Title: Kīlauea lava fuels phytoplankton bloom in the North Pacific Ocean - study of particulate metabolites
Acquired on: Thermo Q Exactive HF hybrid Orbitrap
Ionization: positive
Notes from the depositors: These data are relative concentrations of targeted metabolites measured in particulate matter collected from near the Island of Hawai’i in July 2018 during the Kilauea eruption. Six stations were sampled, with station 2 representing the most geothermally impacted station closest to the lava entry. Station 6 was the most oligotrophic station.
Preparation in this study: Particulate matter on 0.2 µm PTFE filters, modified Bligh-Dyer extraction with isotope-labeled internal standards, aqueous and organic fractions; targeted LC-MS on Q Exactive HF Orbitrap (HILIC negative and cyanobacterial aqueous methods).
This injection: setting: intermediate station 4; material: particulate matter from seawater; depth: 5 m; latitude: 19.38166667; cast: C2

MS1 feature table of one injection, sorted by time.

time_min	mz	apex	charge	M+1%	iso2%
11.56	102.0274	6.7e4	-	-	-
11.57	196.5497	4.5e4	-	-	-
11.58	111.0206	8.9e5	-	-	-
11.58	156.9907	2.7e5	-	-	-
11.58	130.5218	1.5e5	-	-	-
11.58	141.9836	7.2e4	-	-	-
11.58	183.9885	3.9e4	-	-	-
11.58	124.0413	1.1e5	-	-	-
11.58	317.9398	6.5e4	-	-	-
11.58	169.0088	4.8e4	-	-	-
11.59	237.0201	4.3e4	-	-	-
11.60	115.0590	4.1e4	-	-	-
11.61	122.5562	4.6e4	-	-	-
11.61	144.9935	4.6e4	-	-	-
11.61	224.9885	5.3e4	-	-	-
11.63	156.9906	1.9e5	-	-	-
11.64	535.8388	1.7e5	-	-	-
11.64	494.8120	1.6e5	-	-	-
11.64	324.3262	5.8e4	-	-	-
11.64	287.3969	5.5e4	-	-	-
11.64	200.9913	3.9e4	-	-	-
11.65	228.9332	1.5e5	-	-	-
11.65	302.8862	6.7e4	-	-	-
11.65	270.9100	5.7e4	-	-	-
11.65	95.0496	8.9e4	-	-	-
11.65	141.9835	6.1e4	-	-	-
11.66	303.8838	2.7e5	-	-	-
11.66	170.4694	7.4e4	-	-	-
11.66	533.8432	4.3e4	-	-	-
11.67	111.5380	4.5e4	-	-	-
11.68	102.0917	9.6e4	-	-	-
11.68	183.9885	3.9e4	-	-	-
11.69	122.5386	4.0e4	-	-	-
11.69	95.0495	8.3e4	-	-	-
11.70	201.0110	6.6e4	-	-	-
11.71	209.9873	2.6e5	-	-	-
11.71	222.5948	5.4e4	-	-	-
11.71	131.0351	5.2e4	-	-	-
11.71	284.2949	4.1e4	-	-	-
11.72	109.5220	4.7e5	-	-	-
11.72	256.2636	2.5e5	1	14	-
11.72	212.9859	7.6e4	-	-	-
11.72	122.5564	4.2e4	-	-	-
11.72	144.9934	4.1e4	-	-	-
11.72	124.0415	8.5e4	-	-	-
11.72	102.0276	6.1e4	-	-	-
11.73	197.0202	7.3e4	-	-	-
11.76	123.0406	7.9e5	-	-	-
11.76	131.0350	4.6e4	-	-	-
11.76	183.9884	3.9e4	-	-	-
11.79	476.2796	3.6e5	1	20	10
11.79	524.4527	6.9e4	-	-	-
11.79	251.0468	6.4e4	-	-	-
11.79	123.0406	8.7e5	-	-	-
11.79	481.2349	7.0e4	-	-	-
11.79	122.5570	3.9e4	-	-	-
11.80	111.0206	7.2e5	-	-	-
11.80	441.2423	1.7e5	-	-	-
11.80	95.0496	8.5e4	-	-	-
11.80	144.9936	4.0e4	-	-	-
11.80	459.2527	3.8e4	-	-	-
11.81	504.3107	3.8e4	-	-	-
11.82	123.0406	8.8e5	1	14	-
11.82	156.9907	2.9e5	-	-	-
11.82	222.5932	5.6e4	-	-	-
11.82	198.0172	5.6e4	-	-	-
11.82	166.0645	1.8e5	-	-	-
11.82	131.0351	4.9e4	-	-	-
11.83	111.0206	5.6e5	-	-	-
11.84	102.0416	6.2e4	-	-	-
11.84	111.5380	3.8e4	-	-	-
11.86	111.0206	7.2e5	-	-	-
11.86	494.8121	2.1e5	-	-	-
11.86	228.9332	1.5e5	-	-	-
11.86	531.8444	4.1e4	-	-	-
11.87	358.3681	6.1e4	-	-	-
11.89	131.0351	5.1e4	-	-	-
11.91	111.0206	8.0e5	-	-	-
11.91	409.3138	4.1e4	-	-	-
11.91	420.3322	7.6e5	1	25	3
11.91	171.1380	2.8e5	1	12	-
11.91	403.3057	2.0e5	1	26	-
11.92	111.0206	6.4e5	-	-	-
11.92	340.3212	7.8e4	1	21	-
11.92	143.5622	4.9e4	-	-	-
11.93	102.0276	7.4e4	-	-	-
11.93	122.5386	4.9e4	-	-	-
11.93	144.9709	4.9e4	-	-	-
11.94	282.2792	2.2e5	1	18	-
11.95	91.0296	1.1e5	-	-	-
11.96	111.0206	6.6e5	-	-	-
11.96	122.5574	4.2e4	-	-	-
11.98	156.9907	2.1e5	-	-	-
11.99	124.0414	9.6e4	-	-	-
12.00	246.9545	5.1e4	-	-	-
12.00	582.4947	5.0e4	-	-	-
12.00	102.0276	5.6e4	-	-	-
12.00	287.3969	5.0e4	-	-	-
12.00	122.5387	4.0e4	-	-	-
12.01	303.8839	2.5e5	-	-	-
12.01	535.8388	2.5e5	1	17	-
12.01	494.8121	2.3e5	1	12	-
12.01	228.9332	1.7e5	-	-	-
12.01	533.8433	5.8e4	-	-	-
12.01	270.9101	5.1e4	-	-	-
12.01	492.8167	5.0e4	-	-	-
12.01	131.0348	4.0e4	-	-	-
12.01	109.5244	5.8e4	-	-	-
12.01	111.5380	3.8e4	-	-	-
12.02	170.4694	1.1e5	-	-	-
12.02	190.9827	8.6e4	-	-	-
12.02	123.0406	8.2e5	1	11	-
12.02	156.9907	3.1e5	-	-	-
12.02	132.0353	1.1e5	-	-	-
12.02	102.0918	1.1e5	-	-	-
12.02	254.9862	5.2e4	-	-	-
12.02	249.9388	4.3e4	-	-	-
12.03	122.5571	4.0e4	-	-	-
12.03	172.9564	5.8e5	-	-	-
12.03	244.9575	8.6e4	-	-	-
12.03	196.5497	4.2e4	-	-	-
12.04	95.0496	9.5e4	-	-	-
12.04	183.9885	3.9e4	-	-	-
12.06	131.0351	5.7e4	-	-	-
12.07	124.0416	8.4e4	-	-	-
12.07	209.0768	7.2e4	-	-	-
12.07	111.5379	4.0e4	-	-	-
12.08	188.5635	1.5e5	-	-	-
12.09	222.5940	5.7e4	-	-	-
12.09	111.5380	4.1e4	-	-	-
12.10	111.0206	6.5e5	-	-	-
12.12	144.9708	3.9e4	-	-	-
12.12	443.2682	7.2e4	-	-	-
12.13	260.6748	2.0e5	2	33	-
12.13	359.3157	1.8e5	1	27	-
12.13	341.3052	8.8e4	1	28	-
12.13	240.1615	1.5e5	-	-	-
12.15	214.9863	7.4e4	-	-	-
12.18	494.8119	2.1e5	-	-	-
12.18	156.9907	1.7e5	-	-	-
12.18	533.8433	4.4e4	-	-	-
12.19	222.5930	5.4e4	-	-	-
12.20	111.0206	7.6e5	-	-	-
12.21	123.0406	8.5e5	1	12	-
12.21	535.8388	1.9e5	-	-	-
12.21	228.9332	1.4e5	-	-	-
12.21	492.8168	4.2e4	-	-	-
12.23	111.0206	6.8e5	-	-	-
12.23	428.3375	5.3e4	-	-	-
12.23	102.0275	6.1e4	-	-	-
12.24	156.9907	2.1e5	-	-	-
12.27	340.8155	4.8e4	-	-	-
12.28	271.2745	6.0e5	1	15	-
12.29	111.0206	7.1e5	-	-	-
12.29	156.9907	2.0e5	-	-	-
12.30	535.8388	2.9e5	1	13	-
12.30	494.8120	2.5e5	-	-	-
12.30	228.9332	1.7e5	-	-	-
12.30	244.9574	1.0e5	-	-	-
12.30	198.0171	5.5e4	-	-	-
12.30	222.5929	5.3e4	-	-	-
12.30	533.8434	5.0e4	-	-	-
12.30	492.8167	4.8e4	-	-	-
12.31	123.0406	7.7e5	1	13	-
12.31	170.4694	8.0e4	-	-	-
12.31	246.9544	6.5e4	-	-	-
12.31	131.0351	5.0e4	-	-	-
12.31	303.8839	1.7e5	-	-	-
12.31	111.5380	4.0e4	-	-	-
12.32	190.9826	5.3e4	-	-	-
12.33	197.0202	7.1e4	-	-	-
12.33	199.9880	5.5e5	1	6	-
12.33	102.0917	1.1e5	-	-	-
12.33	144.9935	3.9e4	-	-	-
12.34	111.0206	6.7e5	-	-	-
12.35	123.0406	7.9e5	-	-	-
12.36	102.0260	5.2e4	-	-	-
12.37	211.9844	1.6e5	-	-	-
12.38	199.9881	4.7e5	1	6	-
12.38	144.9958	3.9e4	-	-	-
12.39	284.2949	2.2e5	1	23	-
12.40	123.0406	7.5e5	-	-	-
12.40	91.0296	1.3e5	-	-	-
12.43	200.0077	7.8e5	-	-	-
12.43	103.9559	2.2e5	-	-	-
12.43	124.0413	1.0e5	-	-	-
12.44	111.0236	3.9e4	-	-	-
12.44	123.0405	7.9e5	1	4	-
12.44	102.0275	5.3e4	-	-	-
12.45	202.0036	6.5e4	-	-	-
12.47	111.0206	5.4e5	-	-	-
12.47	131.0350	4.6e4	-	-	-
12.49	143.0605	2.6e5	-	-	-
12.49	156.9906	1.7e5	-	-	-
12.50	123.0405	7.9e5	-	-	-
12.50	199.9880	4.4e5	1	6	-
12.50	111.5380	4.1e4	-	-	-
12.52	222.5925	5.2e4	-	-	-
12.54	222.5937	4.3e4	-	-	-
12.54	371.1014	4.1e4	-	-	-
12.54	156.9906	1.6e5	-	-	-
12.54	554.1763	1.0e5	1	36	34
12.55	102.0413	5.0e4	-	-	-
12.55	122.5386	4.1e4	-	-	-
12.56	310.3104	4.3e4	-	-	-
12.57	535.8387	2.4e5	1	15	-
12.57	494.8119	2.2e5	-	-	-
12.57	228.9332	1.8e5	-	-	-
12.57	170.4693	6.6e4	-	-	-
12.57	533.8430	4.9e4	-	-	-
12.57	133.0330	4.3e4	-	-	-
12.57	492.8165	4.1e4	-	-	-
12.58	199.9880	5.3e5	1	5	-
12.58	190.9827	6.7e4	-	-	-
12.58	198.0170	6.3e4	-	-	-
12.58	244.9574	1.1e5	-	-	-
12.58	124.0429	9.1e4	-	-	-
12.59	285.9839	4.5e4	-	-	-
12.60	228.1959	5.1e4	-	-	-
12.60	131.0350	3.9e4	-	-	-
12.64	111.0205	6.6e5	-	-	-
12.67	123.0406	7.7e5	1	12	-
12.67	112.0183	6.0e5	-	-	-
12.67	199.9881	5.9e5	1	4	-
12.67	109.5220	5.7e5	-	-	-
12.67	156.9907	3.8e5	-	-	-
12.67	181.0145	2.4e5	-	-	-
12.67	535.8388	2.2e5	1	11	-
12.67	215.9834	2.0e5	-	-	-
12.67	494.8120	1.6e5	-	-	-
12.67	141.9836	1.4e5	-	-	-
12.67	111.5223	1.3e5	-	-	-
12.67	228.9333	1.2e5	-	-	-
12.67	132.0353	1.1e5	-	-	-
12.67	183.0100	9.9e4	-	-	-
12.67	207.0177	9.7e4	-	-	-
12.67	246.9546	9.5e4	-	-	-
12.67	170.4693	9.3e4	-	-	-
12.67	184.9857	8.4e4	-	-	-
12.67	212.9859	8.0e4	-	-	-
12.67	113.0171	7.7e4	-	-	-
12.67	254.9862	7.5e4	-	-	-
12.67	111.5196	6.9e4	-	-	-
12.67	185.9648	6.4e4	-	-	-
12.67	226.9912	6.1e4	-	-	-
12.67	90.5074	4.5e4	-	-	-
12.67	492.8168	4.2e4	-	-	-
12.67	132.5314	3.8e5	-	-	-
12.67	190.9827	6.8e4	-	-	-
12.67	214.9832	5.8e4	-	-	-
12.68	102.0275	5.5e4	-	-	-
12.68	131.0351	4.3e4	-	-	-
12.69	122.5570	4.0e4	-	-	-
12.70	360.3110	4.0e4	-	-	-
12.70	674.4632	4.6e5	1	42	11
12.70	545.3116	9.2e4	1	32	-
12.70	297.2789	8.2e4	-	-	-
12.70	657.4368	6.6e4	1	49	-
12.70	601.3738	4.9e4	-	-	-
12.70	489.2486	3.9e4	-	-	-
12.73	226.1802	4.3e4	-	-	-
12.74	111.0206	7.8e5	-	-	-
12.74	384.3474	2.6e5	1	24	-
12.74	338.3418	2.3e5	1	22	-
12.74	244.1908	4.3e4	-	-	-
12.74	228.1959	9.4e4	-	-	-
12.74	217.9787	4.0e4	-	-	-
12.75	197.0202	4.9e4	-	-	-
12.75	144.9680	4.9e4	-	-	-
12.75	122.5384	4.6e4	-	-	-
12.76	111.0206	8.5e5	-	-	-
12.76	535.8387	1.9e5	-	-	-
12.76	494.8120	1.8e5	-	-	-
12.76	303.8839	1.6e5	-	-	-
12.76	228.9332	1.3e5	-	-	-
12.76	190.9827	8.0e4	-	-	-
12.76	102.0275	6.1e4	-	-	-
12.76	533.8433	3.8e4	-	-	-
12.79	124.0871	3.0e5	-	-	-
12.80	102.0420	5.7e4	-	-	-
12.81	111.0206	5.2e5	-	-	-
12.82	124.0412	8.8e4	-	-	-
12.82	111.0206	5.5e5	-	-	-
12.84	109.5244	4.2e4	-	-	-
12.85	123.0406	7.7e5	-	-	-
12.85	111.0206	6.1e5	-	-	-
12.87	474.3136	1.1e5	1	28	-
12.87	144.9709	4.0e4	-	-	-
12.87	102.0427	3.9e4	-	-	-
12.87	111.5380	3.9e4	-	-	-
12.88	197.0202	5.7e4	-	-	-
12.89	111.0206	7.6e5	-	-	-
12.89	199.9881	4.2e5	-	-	-
12.90	124.0414	9.8e4	-	-	-
12.91	170.4694	9.5e4	-	-	-
12.91	90.5074	5.0e4	-	-	-
12.94	214.9833	5.1e4	-	-	-
12.94	371.3158	4.7e4	-	-	-
12.95	131.0351	4.6e4	-	-	-
12.96	111.5380	3.9e4	-	-	-
12.98	102.0274	5.5e4	-	-	-
12.99	226.9913	6.0e4	-	-	-
12.99	494.8121	4.2e5	1	12	-
12.99	228.9332	2.3e5	-	-	-
12.99	244.9574	2.0e5	-	-	-
12.99	170.4694	1.1e5	-	-	-
12.99	285.9840	1.1e5	-	-	-
12.99	492.8166	7.6e4	-	-	-
12.99	227.9354	6.1e4	-	-	-
12.99	146.0205	4.6e4	-	-	-
13.00	108.0232	1.7e5	-	-	-
13.00	246.9545	1.2e5	-	-	-
13.00	190.9827	9.7e4	-	-	-
13.00	536.8412	6.7e4	-	-	-
13.00	512.8228	5.3e4	-	-	-
13.02	199.9881	6.1e5	-	-	-
13.02	535.8388	4.5e5	-	-	-
13.02	156.9907	3.0e5	-	-	-
13.02	303.8839	2.7e5	-	-	-
13.02	254.9862	7.6e4	-	-	-
13.02	287.9810	7.2e4	-	-	-
13.02	217.9805	4.6e4	-	-	-
13.02	131.0349	4.2e4	-	-	-
13.02	531.8444	4.0e4	-	-	-
13.02	133.0330	4.0e4	-	-	-
13.02	533.8434	8.1e4	-	-	-
13.03	102.0918	1.1e5	-	-	-
13.04	123.0406	8.2e5	-	-	-
13.05	222.5909	5.1e4	-	-	-
13.06	144.9934	4.8e4	-	-	-
13.06	111.0206	6.3e5	-	-	-
13.06	205.0172	2.5e5	-	-	-
13.06	124.0413	1.1e5	-	-	-
13.07	131.0351	4.6e4	-	-	-
13.07	156.9906	1.3e5	-	-	-
13.07	197.0202	6.1e4	-	-	-
13.08	102.0411	5.7e4	-	-	-
13.08	122.5565	4.0e4	-	-	-
13.09	131.0351	5.4e4	-	-	-
13.09	144.9708	4.4e4	-	-	-
13.09	215.9800	3.3e5	1	6	-
13.10	209.0768	5.3e4	-	-	-
13.11	228.9333	1.0e5	-	-	-
13.11	303.8839	9.4e4	-	-	-
13.12	391.2845	6.9e5	1	25	4
13.12	494.8121	2.1e5	-	-	-
13.12	535.8389	2.1e5	-	-	-
13.12	413.2664	5.2e4	-	-	-
13.12	533.8435	4.7e4	-	-	-
13.15	111.0205	5.4e5	-	-	-
13.15	293.9305	5.4e4	-	-	-
13.16	124.0413	1.0e5	-	-	-
13.16	628.1953	1.7e5	1	48	34
13.17	123.0406	8.1e5	-	-	-
13.17	111.0206	5.1e5	-	-	-
13.17	199.9881	3.8e5	-	-	-
13.18	91.0296	1.4e5	-	-	-
13.18	291.9333	5.4e4	-	-	-
13.19	111.0207	5.0e5	-	-	-
13.21	216.9397	2.3e5	-	-	-
13.21	222.5902	4.8e4	-	-	-
13.23	123.0406	7.2e5	-	-	-
13.23	111.0206	6.5e5	-	-	-
13.23	144.9955	4.3e4	-	-	-
13.27	199.9881	4.7e5	-	-	-
13.27	535.8387	3.4e5	1	16	-
13.27	494.8120	2.8e5	-	-	-
13.27	156.9907	2.6e5	-	-	-
13.27	303.8839	2.4e5	-	-	-
13.27	228.9332	1.9e5	-	-	-
13.27	244.9575	1.6e5	-	-	-
13.27	246.9544	1.0e5	-	-	-
13.27	111.5222	1.0e5	-	-	-
13.27	170.4693	9.4e4	-	-	-
13.27	113.5176	9.2e4	-	-	-
13.27	190.9827	9.1e4	-	-	-
13.27	113.0170	8.5e4	-	-	-
13.27	533.8434	6.8e4	-	-	-
13.27	492.8168	5.2e4	-	-	-
13.27	144.9709	5.1e4	-	-	-
13.27	185.9647	4.7e4	-	-	-
13.27	512.8228	4.6e4	-	-	-
13.27	114.5168	4.0e4	-	-	-
13.27	102.0276	5.1e4	-	-	-
13.29	197.0202	5.1e4	-	-	-
13.30	131.0351	4.6e4	-	-	-
13.31	111.0206	7.0e5	-	-	-
13.32	102.0415	4.9e4	-	-	-
13.32	124.0413	8.4e4	-	-	-
13.34	111.0206	5.0e5	-	-	-
13.34	197.0202	4.3e4	-	-	-
13.37	222.5911	4.9e4	-	-	-
13.38	111.0206	8.4e5	-	-	-
13.38	535.8388	7.6e5	1	17	-
13.38	494.8121	5.9e5	1	12	-
13.38	228.9332	3.0e5	-	-	-
13.38	533.8435	1.3e5	-	-	-
13.38	492.8168	1.3e5	-	-	-
13.38	512.8229	9.6e4	-	-	-
13.38	508.8284	4.3e4	-	-	-
